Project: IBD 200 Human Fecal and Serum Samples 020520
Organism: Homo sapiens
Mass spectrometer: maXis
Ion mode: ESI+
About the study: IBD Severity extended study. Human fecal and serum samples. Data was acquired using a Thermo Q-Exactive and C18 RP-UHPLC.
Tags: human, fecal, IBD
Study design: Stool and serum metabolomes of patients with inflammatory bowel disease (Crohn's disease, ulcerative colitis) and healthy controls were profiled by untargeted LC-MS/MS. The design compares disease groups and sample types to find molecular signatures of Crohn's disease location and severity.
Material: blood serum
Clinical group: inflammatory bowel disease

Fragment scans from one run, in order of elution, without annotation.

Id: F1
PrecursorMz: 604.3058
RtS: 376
productMz: [104.1059,319.1968,337.2003,455.1871,473.1900,483.2473,502.2588,503.2588,506.7344,558.2851]
rel_int: [100,11,27,16,12,19,11,11,13,26]

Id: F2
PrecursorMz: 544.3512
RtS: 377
productMz: [86.0952,104.1055,124.9980,146.9802,184.0717,185.0747,483.2476,484.2513,526.3284,542.3210]
rel_int: [8,44,6,7,100,6,31,7,4,4]

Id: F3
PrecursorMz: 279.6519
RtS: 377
productMz: [86.0951,104.1053,112.9889,124.9981,131.0001,136.9294,162.9459,180.9554,184.0719,192.9565]
rel_int: [12,49,46,24,12,18,32,15,100,21]

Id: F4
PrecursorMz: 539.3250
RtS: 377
productMz: [86.0950,104.1055,146.9808,184.0717,337.2717,483.2472,484.2501,502.3283,526.3312]
rel_int: [5,80,4,42,5,100,16,6,6]

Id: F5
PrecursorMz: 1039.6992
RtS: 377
productMz: [104.1057,184.0747,520.3403,521.3441,542.3206,566.3253]
rel_int: [16,5,100,26,6,5]

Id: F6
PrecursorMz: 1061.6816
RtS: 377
productMz: [104.1055,520.3408,521.3453,542.3214,543.3245,544.3427,545.3450,546.3459,566.3195,623.4350]
rel_int: [50,100,22,84,22,98,26,10,15,9]

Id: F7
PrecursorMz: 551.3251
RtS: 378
productMz: [104.1059,337.2769,383.1786,483.2485,502.3266,507.2488,521.7807,522.2767,526.3289,542.3232]
rel_int: [100,8,7,7,15,11,16,11,8,6]

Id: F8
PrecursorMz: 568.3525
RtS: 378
productMz: [86.0950,104.1053,124.9977,184.0719,507.2471,508.2528,550.3278]
rel_int: [5,47,6,100,30,9,6]

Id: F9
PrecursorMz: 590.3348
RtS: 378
productMz: [86.0937,104.0879,104.1051,105.1101,146.9801,315.1797,385.2783,531.2469,532.2530,533.2549]
rel_int: [11,6,41,7,18,5,6,100,24,7]

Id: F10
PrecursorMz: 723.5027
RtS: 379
productMz: [104.1028,184.0724,629.1628]
rel_int: [61,100,29]

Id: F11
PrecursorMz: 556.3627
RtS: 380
productMz: [89.0572,99.9855,104.1034,240.0957,304.1839,553.3390]
rel_int: [82,53,100,65,53,65]

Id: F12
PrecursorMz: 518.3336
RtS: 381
productMz: [86.0953,104.1057,146.9806,184.0717,240.0963,257.2466,313.2719,314.2752,459.2495,460.2532]
rel_int: [16,26,100,65,7,6,89,21,38,10]

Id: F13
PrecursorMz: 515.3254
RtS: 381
productMz: [86.0943,104.1058,146.9807,184.0705,240.0992,313.2721,459.2474,460.2503,512.3199,512.8268]
rel_int: [9,15,42,9,11,44,100,15,9,11]

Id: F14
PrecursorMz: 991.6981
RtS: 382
productMz: [104.1064,184.0711,185.0744,459.2570,496.3368,497.3493,498.3511,518.3112,987.4089,987.6738]
rel_int: [29,44,5,7,100,23,12,6,5,5]

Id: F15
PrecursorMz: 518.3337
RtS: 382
productMz: [86.0951,95.0841,104.1050,146.9802,184.0718,257.2448,313.2723,314.2742,459.2470,460.2494]
rel_int: [22,9,40,100,96,9,98,23,52,11]

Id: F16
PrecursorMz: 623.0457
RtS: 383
productMz: [331.9528,393.9670,413.9781,415.9715,455.9843,475.9930,477.9878,540.0059,541.0104,558.0159]
rel_int: [9,21,9,12,17,22,41,100,17,29]

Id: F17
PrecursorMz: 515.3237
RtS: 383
productMz: [104.1049,146.9792,184.0711,240.0958,313.2737,459.2463,460.2545,512.3210,512.8258,513.3236]
rel_int: [14,44,14,5,44,100,16,63,33,11]

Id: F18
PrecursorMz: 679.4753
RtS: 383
productMz: [184.0697]
rel_int: [100]

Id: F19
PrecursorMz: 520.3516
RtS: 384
productMz: [104.1061,124.9976,146.9807,184.0723,185.0756,313.2724,314.2738,459.2517,460.2484]
rel_int: [25,5,22,100,5,16,6,16,5]

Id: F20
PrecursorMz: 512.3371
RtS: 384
productMz: [123.0414,184.0696,185.0792,428.8335,510.2564,510.3202]
rel_int: [100,86,69,72,71,85]

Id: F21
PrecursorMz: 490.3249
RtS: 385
productMz: [184.0714,327.5426]
rel_int: [100,92]

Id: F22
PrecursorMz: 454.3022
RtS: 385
productMz: [71.0851,81.0678,95.0843,98.9828,109.1018,155.0085,282.2774,283.2789,313.2732,314.2753]
rel_int: [5,5,8,9,7,8,21,6,100,17]

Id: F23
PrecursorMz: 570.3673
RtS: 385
productMz: [86.0948,104.1054,124.9980,184.0722,185.0723,258.1117]
rel_int: [5,39,7,100,5,4]

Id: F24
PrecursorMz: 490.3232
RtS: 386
productMz: [299.9432,318.1928,417.2598,454.2934,487.2970]
rel_int: [46,45,39,47,100]

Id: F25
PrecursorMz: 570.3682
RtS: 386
productMz: [86.0955,104.1058,124.9983,184.0715,185.0737,482.7392]
rel_int: [9,54,6,100,8,5]

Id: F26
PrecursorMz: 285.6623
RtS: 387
productMz: [86.0966,104.1053,112.9895,124.9963,130.9992,162.9437,180.9538,184.0712,192.9564,210.9663]
rel_int: [23,51,44,17,16,18,19,100,37,18]

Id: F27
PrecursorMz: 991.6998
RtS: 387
productMz: [104.1059,496.3396,497.3418,498.3488,518.3284]
rel_int: [11,100,27,5,5]

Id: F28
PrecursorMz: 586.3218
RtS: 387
productMz: [86.0955,104.1058,146.9796,313.2714,437.2041,459.2471,460.2507,461.2472,518.3204,519.3254]
rel_int: [8,73,7,16,11,100,32,9,62,9]

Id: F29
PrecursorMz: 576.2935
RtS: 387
productMz: [104.1056,184.0742,431.1864,437.1979,449.2047,459.2473,478.2652,482.7303,518.3188,534.2884]
rel_int: [100,12,14,14,17,68,23,29,27,15]

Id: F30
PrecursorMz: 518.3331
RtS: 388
productMz: [86.0952,104.1057,146.9798,313.2726,314.2764,459.2469,460.2518,478.3282]
rel_int: [9,63,20,23,5,100,22,8]

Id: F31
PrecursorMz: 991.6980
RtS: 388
productMz: [104.1054,496.3394,497.3423,498.3458]
rel_int: [6,100,24,5]

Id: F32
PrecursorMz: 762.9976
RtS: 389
productMz: [104.1054,105.1106,459.2461,496.3392,515.3120,515.8137,516.3158,518.3203,519.3256]
rel_int: [56,5,13,7,13,12,5,100,18]

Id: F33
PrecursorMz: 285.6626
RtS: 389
productMz: [86.0955,104.1056,112.9890,124.9988,130.9997,136.9280,162.9469,180.9560,184.0715,210.9661]
rel_int: [14,66,66,16,14,20,27,19,100,19]

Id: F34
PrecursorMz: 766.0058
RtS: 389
productMz: [104.1054,459.2504,515.3079,515.8143,518.3201,519.3270,762.9780,763.4816,763.9792,764.4891]
rel_int: [40,11,15,11,100,27,37,32,13,7]

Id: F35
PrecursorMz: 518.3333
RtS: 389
productMz: [86.0953,104.1055,146.9805,184.0725,313.2718,314.2762,459.2471,460.2514,478.3273]
rel_int: [10,58,22,12,23,5,100,24,5]

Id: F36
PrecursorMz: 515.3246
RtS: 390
productMz: [104.1055,146.9794,313.2733,459.2476,460.2507,478.3300]
rel_int: [55,7,8,100,14,7]

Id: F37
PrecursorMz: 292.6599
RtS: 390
productMz: [86.0956,104.1055,112.9900,136.9293,162.9459,180.9533,184.0727,192.9525,224.1039,240.0961]
rel_int: [12,32,48,19,13,9,100,15,10,8]

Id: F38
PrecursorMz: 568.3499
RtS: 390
productMz: [86.0962,104.1055,146.9810,184.0719,363.2871,437.1962,449.1958,509.2615,510.2650,511.2728]
rel_int: [15,86,24,61,12,4,4,100,36,7]

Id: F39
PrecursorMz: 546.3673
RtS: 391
productMz: [86.0953,104.1057,124.9983,146.9809,184.0714,185.0746,339.2880,528.3428]
rel_int: [7,29,6,6,100,6,5,4]

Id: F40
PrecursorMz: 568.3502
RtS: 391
productMz: [86.0947,89.0578,104.1060,146.9817,184.0715,363.2860,385.2765,507.2460,509.2638,510.2646]
rel_int: [9,8,57,25,56,9,6,8,100,31]

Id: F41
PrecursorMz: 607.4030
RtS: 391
productMz: [101.0944,104.1066,186.1228,191.1262,233.1830,457.1965,463.1545,544.3311,560.8542,604.8831]
rel_int: [20,100,23,22,21,19,21,28,23,23]

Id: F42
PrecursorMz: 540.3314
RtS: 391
productMz: [86.0951,133.0841,146.9804,184.0742,240.0982,247.2401,339.2861,340.2941,361.2683,485.2610]
rel_int: [16,7,51,17,7,6,39,6,11,100]

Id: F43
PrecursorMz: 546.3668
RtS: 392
productMz: [86.0944,104.1054,146.9800,184.0722,185.0738,339.2887,340.2904,485.2638,528.3416,544.3409]
rel_int: [14,39,60,100,10,39,15,34,13,16]

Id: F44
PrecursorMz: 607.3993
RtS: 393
productMz: [104.1066,524.7590,544.3375,560.2961,564.0361,604.8804]
rel_int: [84,51,62,100,63,59]

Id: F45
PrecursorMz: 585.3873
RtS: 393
productMz: [89.0573,104.1060,133.0869,177.1207,266.0547,297.1163,582.3536]
rel_int: [100,95,99,95,71,80,75]

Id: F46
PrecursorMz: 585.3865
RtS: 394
productMz: [89.0583,502.8941,518.3165,525.2753,558.0195]
rel_int: [60,59,97,100,57]

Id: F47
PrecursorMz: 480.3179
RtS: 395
productMz: [83.0854,93.0688,97.1009,121.1015,135.1152,308.2929,309.2975,339.2887,340.2906]
rel_int: [7,5,5,4,5,13,4,100,31]

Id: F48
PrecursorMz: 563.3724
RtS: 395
productMz: [89.0617,107.0712,457.1968,475.2132,476.2236,560.3385]
rel_int: [40,27,41,100,32,33]

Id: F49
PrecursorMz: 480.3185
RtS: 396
productMz: [86.0955,98.9844,104.1058,124.9980,155.0075,184.0729,308.2922,309.2994,339.2889,340.2900]
rel_int: [27,10,100,38,10,66,17,14,80,25]

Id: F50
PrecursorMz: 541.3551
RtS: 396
productMz: [86.0959,104.1056,105.1076,339.2862,485.2638,486.2688,504.3424,511.7903]
rel_int: [5,55,5,7,100,13,4,5]

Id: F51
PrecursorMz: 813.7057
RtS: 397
productMz: [104.1065,184.0720,185.0763,485.2656,522.3640,544.3356]
rel_int: [11,100,11,10,6,13]

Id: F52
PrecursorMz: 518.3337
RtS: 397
productMz: [86.0951,104.1056,124.9977,184.0718,339.2900,504.3448]
rel_int: [7,33,7,100,4,5]

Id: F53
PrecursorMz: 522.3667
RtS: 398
productMz: [86.0953,104.1056,124.9982,184.0717,185.0745]
rel_int: [9,34,8,100,6]

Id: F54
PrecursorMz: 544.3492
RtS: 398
productMz: [86.0952,104.1057,146.9801,184.0713,339.2881,340.2923,485.2638,486.2665,487.2670,541.8469]
rel_int: [9,56,18,10,21,5,100,31,5,5]

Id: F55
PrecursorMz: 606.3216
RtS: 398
productMz: [104.1057,240.0284,445.2066,457.2052,475.2150,485.2746,486.2632,504.2770,505.2778,560.2983]
rel_int: [100,10,13,16,13,13,11,27,14,18]

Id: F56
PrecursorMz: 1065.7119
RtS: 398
productMz: [104.1065,369.3520,407.4697,485.2511,522.3494,544.3384,545.3349,546.3386]
rel_int: [51,7,5,5,7,100,20,7]

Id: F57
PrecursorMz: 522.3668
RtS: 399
productMz: [86.0952,104.1056,124.9981,184.0718,185.0746]
rel_int: [8,34,8,100,6]

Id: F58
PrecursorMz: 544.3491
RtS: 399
productMz: [86.0958,104.1057,146.9801,339.2880,340.2900,485.2628,486.2668,541.3461,541.8470,542.3500]
rel_int: [8,44,22,15,4,100,29,8,5,5]

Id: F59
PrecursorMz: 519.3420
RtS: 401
productMz: [104.1056,184.0720,504.3438]
rel_int: [50,100,20]

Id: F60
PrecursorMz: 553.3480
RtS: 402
productMz: [179.0031,184.0698]
rel_int: [51,100]

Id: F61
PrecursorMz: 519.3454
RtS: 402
productMz: [86.0946,104.1061,184.0713,258.1111,339.2876,504.3440,505.3492]
rel_int: [6,31,100,6,6,11,6]

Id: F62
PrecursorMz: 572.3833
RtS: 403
productMz: [104.1053,124.9973,184.0723,185.0712,258.1102,313.1308,331.1447,554.3618,569.3040,570.3016]
rel_int: [27,7,100,11,8,6,9,6,10,6]

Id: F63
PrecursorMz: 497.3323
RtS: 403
productMz: [89.0587,104.1051,133.0832,184.0722,193.1313,358.1667,478.3291,494.8141,495.2382]
rel_int: [18,56,28,100,17,14,17,47,13]

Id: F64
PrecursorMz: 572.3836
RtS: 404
productMz: [86.0966,104.1055,184.0714,185.0750,569.3079,569.6906]
rel_int: [5,37,100,7,5,4]

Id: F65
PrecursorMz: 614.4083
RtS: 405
productMz: [89.0571,133.0843,386.0614,611.3817]
rel_int: [51,100,55,59]

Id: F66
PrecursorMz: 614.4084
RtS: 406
productMz: [89.0591,101.0956,133.0848,191.1267,235.1520,483.3070,600.3478]
rel_int: [99,79,100,84,62,64,53]

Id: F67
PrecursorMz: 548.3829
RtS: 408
productMz: [86.0956,104.1049,184.0712,530.3625]
rel_int: [8,30,100,5]

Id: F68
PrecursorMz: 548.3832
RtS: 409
productMz: [86.0954,104.1056,124.9980,184.0719,185.0753]
rel_int: [12,54,9,100,8]

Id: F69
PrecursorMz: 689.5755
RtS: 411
productMz: [133.0830,184.0721,185.0808,197.0928,543.3406,622.0550,687.4353,687.9518]
rel_int: [9,100,12,6,6,8,28,23]

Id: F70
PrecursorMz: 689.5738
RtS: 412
productMz: [133.0851,158.9623,184.0719,185.0719,234.9416,599.0128,687.4410,687.9424]
rel_int: [6,5,100,5,5,4,42,38]

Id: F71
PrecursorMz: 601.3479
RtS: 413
productMz: [151.0843,155.0069,173.0170,261.0372,317.0672,341.3034,342.3071,343.3157,570.3669,598.3756]
rel_int: [8,7,13,9,9,100,18,5,6,5]

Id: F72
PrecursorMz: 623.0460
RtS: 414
productMz: [291.9348,393.9691,413.9734,415.9711,455.9871,475.9916,477.9897,540.0064,541.0137,558.0183]
rel_int: [7,17,10,11,16,17,38,100,9,35]

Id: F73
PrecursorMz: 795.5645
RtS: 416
productMz: [184.0733]
rel_int: [100]

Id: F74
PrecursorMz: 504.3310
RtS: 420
productMz: [194.9993,338.2161,341.3019,443.2483,444.2593,461.2622,462.2653,501.3205,501.8216,504.3267]
rel_int: [6,6,8,18,6,94,15,7,10,100]

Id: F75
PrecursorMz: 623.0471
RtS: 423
productMz: [393.9690,413.9751,415.9741,455.9869,475.9962,477.9872,540.0052,541.0060,558.0145,621.4014]
rel_int: [16,13,11,14,15,34,100,15,33,22]

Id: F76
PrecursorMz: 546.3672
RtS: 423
productMz: [86.0948,104.1055,146.9799,341.3051,487.2810,488.2852]
rel_int: [9,32,18,15,100,22]

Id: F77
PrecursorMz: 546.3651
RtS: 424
productMz: [86.0962,104.1055,146.9801,341.3025,342.3059,487.2784,488.2803,489.2838]
rel_int: [6,50,20,17,7,100,28,4]

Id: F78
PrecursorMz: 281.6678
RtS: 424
productMz: [86.0945,104.1056,112.9887,131.0000,136.9284,154.9405,162.9457,180.9554,184.0714,192.9559]
rel_int: [14,58,57,12,22,12,39,22,100,14]

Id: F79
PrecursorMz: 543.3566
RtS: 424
productMz: [86.0947,104.1055,146.9798,341.3049,487.2781,488.2830,506.3602,513.8073,514.3085]
rel_int: [7,76,5,5,100,14,7,5,4]

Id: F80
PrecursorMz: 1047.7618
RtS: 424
productMz: [104.1053,184.0701,524.3708,525.3726,526.3745,546.3578,627.4576]
rel_int: [17,5,100,33,6,6,5]

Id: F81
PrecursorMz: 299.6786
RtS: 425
productMz: [86.0954,104.1059,112.9887,130.9976,158.0385,180.9557,184.0714,192.9555,198.9645,210.9677]
rel_int: [20,20,17,17,16,15,100,18,15,17]

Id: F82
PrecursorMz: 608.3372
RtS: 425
productMz: [104.1056,459.2195,465.2296,487.2752,488.2877,503.2367,506.2922,546.3469,562.3204,563.3146]
rel_int: [100,12,9,39,12,10,32,10,21,11]

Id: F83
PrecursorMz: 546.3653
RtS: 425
productMz: [86.0955,104.1055,146.9802,341.3034,487.2787,488.2836]
rel_int: [9,54,23,21,100,27]

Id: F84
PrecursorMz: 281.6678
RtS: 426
productMz: [86.0951,104.1051,112.9896,124.9961,131.0018,162.9460,180.9560,184.0714,192.9549,210.9661]
rel_int: [24,69,52,17,21,23,20,100,19,22]

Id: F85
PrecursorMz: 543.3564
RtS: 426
productMz: [86.0952,104.1057,487.2785,488.2832,506.3593]
rel_int: [5,61,100,15,5]

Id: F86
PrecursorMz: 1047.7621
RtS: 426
productMz: [104.1032,524.3694,525.3725,526.3796,546.3563]
rel_int: [8,100,24,4,16]

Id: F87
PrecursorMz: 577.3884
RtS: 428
productMz: [206.1534,304.9088,491.0003,564.3399]
rel_int: [70,79,100,69]

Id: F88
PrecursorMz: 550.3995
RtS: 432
productMz: [86.0941,104.1060,184.0705,185.0768,532.3726,533.3862]
rel_int: [4,23,100,6,11,7]

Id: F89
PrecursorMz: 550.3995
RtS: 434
productMz: [86.0945,104.1066,124.9947,166.0640,184.0715,185.0801]
rel_int: [5,18,7,4,100,4]

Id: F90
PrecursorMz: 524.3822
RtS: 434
productMz: [104.1055,115.1100,166.0612,184.0717,185.0750,258.1087,506.3652]
rel_int: [12,4,4,100,7,4,6]

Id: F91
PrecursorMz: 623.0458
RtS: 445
productMz: [393.9693,413.9756,415.9730,455.9846,457.9818,475.9926,477.9890,540.0065,541.0090,558.0172]
rel_int: [17,14,8,22,8,23,29,100,6,25]

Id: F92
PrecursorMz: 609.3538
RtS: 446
productMz: [64.9776,90.9765,241.0286,332.8685,498.7870,606.3909,606.8901,607.3240,607.4021]
rel_int: [15,19,15,14,14,100,28,25,19]

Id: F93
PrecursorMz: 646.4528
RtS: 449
productMz: [133.0833,184.0717,185.0779,193.1323,423.0093,453.3557,567.7657,644.0106]
rel_int: [6,100,7,9,6,7,7,29]

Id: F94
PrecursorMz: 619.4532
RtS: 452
productMz: [331.9514,393.9700,413.9800,415.9749,455.9842,475.9907,477.9866,540.0041,541.0059,558.0153]
rel_int: [8,11,12,10,18,26,44,100,10,35]

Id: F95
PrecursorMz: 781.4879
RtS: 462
productMz: [133.0843,184.0343,184.0714,779.5004]
rel_int: [4,5,100,5]

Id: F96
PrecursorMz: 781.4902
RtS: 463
productMz: [184.0711,185.0746,652.4531]
rel_int: [100,6,4]

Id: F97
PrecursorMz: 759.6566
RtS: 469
productMz: [184.0724,185.0737,209.1312,549.3441,563.2052,621.5095]
rel_int: [100,13,5,5,6,7]

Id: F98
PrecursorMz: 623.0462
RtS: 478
productMz: [351.9593,393.9715,413.9742,415.9738,455.9953,475.9991,477.9893,540.0059,540.9983,558.0142]
rel_int: [9,13,8,13,16,14,36,100,7,32]

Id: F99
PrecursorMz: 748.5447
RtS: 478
productMz: [145.1005,177.1088,184.0720,185.0786,279.2688,364.2556,385.2742,386.2782,607.5057,746.6022]
rel_int: [7,6,100,7,10,16,28,20,7,6]

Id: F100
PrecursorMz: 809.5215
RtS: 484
productMz: [184.0718,185.0739]
rel_int: [100,5]

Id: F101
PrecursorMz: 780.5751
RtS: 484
productMz: [184.0446,184.0719,185.0753,666.4886,667.4854,722.5497,725.5609]
rel_int: [4,100,8,12,5,5,19]

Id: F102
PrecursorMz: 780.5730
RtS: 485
productMz: [184.0719,185.0756,542.4863,543.4994,666.4869,667.4850,725.5577,726.5600,777.5124,778.5065]
rel_int: [100,6,4,7,14,5,26,16,8,5]

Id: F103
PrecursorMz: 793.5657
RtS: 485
productMz: [184.0723,185.0761,186.0763,542.4924,666.4878,667.4930,725.5612,726.5521,727.5604,789.5403]
rel_int: [100,10,11,7,29,14,38,11,6,8]

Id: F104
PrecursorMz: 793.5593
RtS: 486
productMz: [184.0728,185.0750,186.0715,542.4930,666.4799,667.4807,668.4972,725.5546,726.5640]
rel_int: [100,14,7,9,23,16,8,29,12]

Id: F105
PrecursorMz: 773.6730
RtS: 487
productMz: [86.0926,133.0830,184.0713,185.0769,385.2683,386.2693,773.6772]
rel_int: [7,5,100,13,11,6,6]

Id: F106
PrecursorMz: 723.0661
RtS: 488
productMz: [86.0944,184.0716,542.4895,666.4838,667.4835]
rel_int: [6,10,17,100,29]

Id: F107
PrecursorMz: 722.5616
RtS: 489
productMz: [86.0957,184.0696,542.4875,666.4830,667.4886]
rel_int: [7,8,19,100,35]

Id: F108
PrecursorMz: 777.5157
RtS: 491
productMz: [184.0712,185.0759,385.2789,462.2209,542.4988,666.4854,725.5511]
rel_int: [100,11,7,5,5,9,13]

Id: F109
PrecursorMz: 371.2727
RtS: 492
productMz: [104.1065,136.9303,162.9466,180.9534,184.0704,198.9627,264.2696,311.2937,312.2955,362.2557]
rel_int: [10,11,28,10,14,9,30,100,25,28]

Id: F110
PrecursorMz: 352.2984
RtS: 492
productMz: [82.0640,86.0931,124.9984,166.0623,184.0713,185.0782,264.2667,265.2692]
rel_int: [5,10,16,5,100,8,85,13]

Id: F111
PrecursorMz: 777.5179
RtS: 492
productMz: [184.0718,185.0737,385.2745,390.2738,666.4778,725.5534]
rel_int: [100,6,6,4,11,14]

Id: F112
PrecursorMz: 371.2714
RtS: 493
productMz: [71.0841,104.1032,162.9455,180.9551,198.9651,264.2657,311.2928,312.2944,362.2574,362.7522]
rel_int: [8,6,29,16,17,30,100,25,34,7]

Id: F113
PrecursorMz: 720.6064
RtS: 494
productMz: [86.0951,146.9795,184.0723,502.4952,503.5035,520.5037,542.4899,543.4916,666.4837,667.4868]
rel_int: [12,13,30,9,4,7,100,11,88,11]

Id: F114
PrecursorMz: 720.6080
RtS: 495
productMz: [86.0950,146.9789,184.0732,502.4968,520.5154,521.5182,542.4899,543.4929,666.4835,667.4827]
rel_int: [4,20,24,4,10,5,100,15,90,6]

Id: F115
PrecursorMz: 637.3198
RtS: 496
productMz: [133.0838,184.0711,337.0224,393.0807,525.1808,526.1844,537.2890,581.2415,581.3359,582.2465]
rel_int: [6,8,15,18,43,20,5,100,8,28]

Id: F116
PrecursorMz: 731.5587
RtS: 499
productMz: [133.0846,147.1005,184.0717,185.0762,186.1177,191.1281,220.1346,727.5610,728.5663]
rel_int: [5,7,100,9,4,6,5,8,9]

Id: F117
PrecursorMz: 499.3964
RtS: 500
productMz: [362.2539,362.7567,371.2642,371.7634,372.2579,380.2711,380.7631,497.2729]
rel_int: [14,8,100,27,6,27,8,11]

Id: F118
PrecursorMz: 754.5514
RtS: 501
productMz: [146.9785,184.0711,380.2659,542.4863,569.4473,694.4574,725.5599,726.5604,751.4469,752.4985]
rel_int: [11,100,11,11,10,12,22,11,10,13]
